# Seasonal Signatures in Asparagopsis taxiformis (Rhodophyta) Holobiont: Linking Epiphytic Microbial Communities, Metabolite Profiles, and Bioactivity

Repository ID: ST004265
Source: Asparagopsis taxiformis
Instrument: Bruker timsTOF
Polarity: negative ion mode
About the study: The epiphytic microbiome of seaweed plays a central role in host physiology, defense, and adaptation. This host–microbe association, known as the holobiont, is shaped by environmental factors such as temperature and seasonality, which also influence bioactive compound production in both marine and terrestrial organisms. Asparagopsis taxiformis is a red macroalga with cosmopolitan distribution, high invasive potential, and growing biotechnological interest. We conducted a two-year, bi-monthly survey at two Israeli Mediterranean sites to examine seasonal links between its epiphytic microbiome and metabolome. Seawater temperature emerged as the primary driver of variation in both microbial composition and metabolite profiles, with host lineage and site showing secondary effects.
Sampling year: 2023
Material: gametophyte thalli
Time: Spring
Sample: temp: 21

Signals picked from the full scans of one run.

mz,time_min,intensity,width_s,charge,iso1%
344.9166,4.99,2.0e3,17,-,-
311.9514,4.99,1.8e3,6,-,-
313.9495,4.99,1.6e3,6,-,-
661.5817,4.99,1.3e3,6,-,-
550.6624,5.01,3.6e3,22,-,-
548.6655,5.01,3.0e3,23,-,-
346.9141,5.01,1.2e3,11,-,-
552.6611,5.03,2.7e3,17,-,-
114.8956,5.03,2.2e3,19,-,-
310.0944,5.03,2.0e3,7,-,-
514.7449,5.05,4.3e3,8,-,-
402.8334,5.08,4.6e3,9,-,-
516.7425,5.08,3.6e3,9,-,-
560.6016,5.08,3.5e3,9,-,-
566.5949,5.08,3.1e3,13,-,-
154.1240,5.08,2.8e3,8,-,-
368.7450,5.10,1.4e3,15,-,-
294.0624,5.12,3.4e3,8,-,-
326.0888,5.16,3.0e3,9,-,-
299.0447,5.16,1.8e3,24,-,-
334.7259,5.16,1.5e3,34,-,-
619.5862,5.16,1.3e3,7,-,-
346.7381,5.19,4.3e3,9,-,-
344.7403,5.19,1.5e3,5,-,-
348.7365,5.21,3.9e3,9,-,-
261.0599,5.21,1.7e3,29,-,-
142.9173,5.23,2.6e3,111,-,-
653.0481,5.23,1.8e3,16,-,-
329.2343,5.23,1.6e3,8,-,-
556.6738,5.25,3.2e3,9,-,-
218.0823,5.25,2.9e3,6,-,-
558.6727,5.25,2.4e3,8,-,-
554.6743,5.25,2.3e3,6,-,-
221.0673,5.25,2.1e3,31,-,-
514.6812,5.25,1.7e3,8,-,-
560.6691,5.25,1.6e3,5,-,-
196.0615,5.27,4.0e3,10,-,-
240.0792,5.27,3.7e3,28,-,-
238.7540,5.27,3.4e3,10,-,-
240.7516,5.29,3.4e3,10,-,-
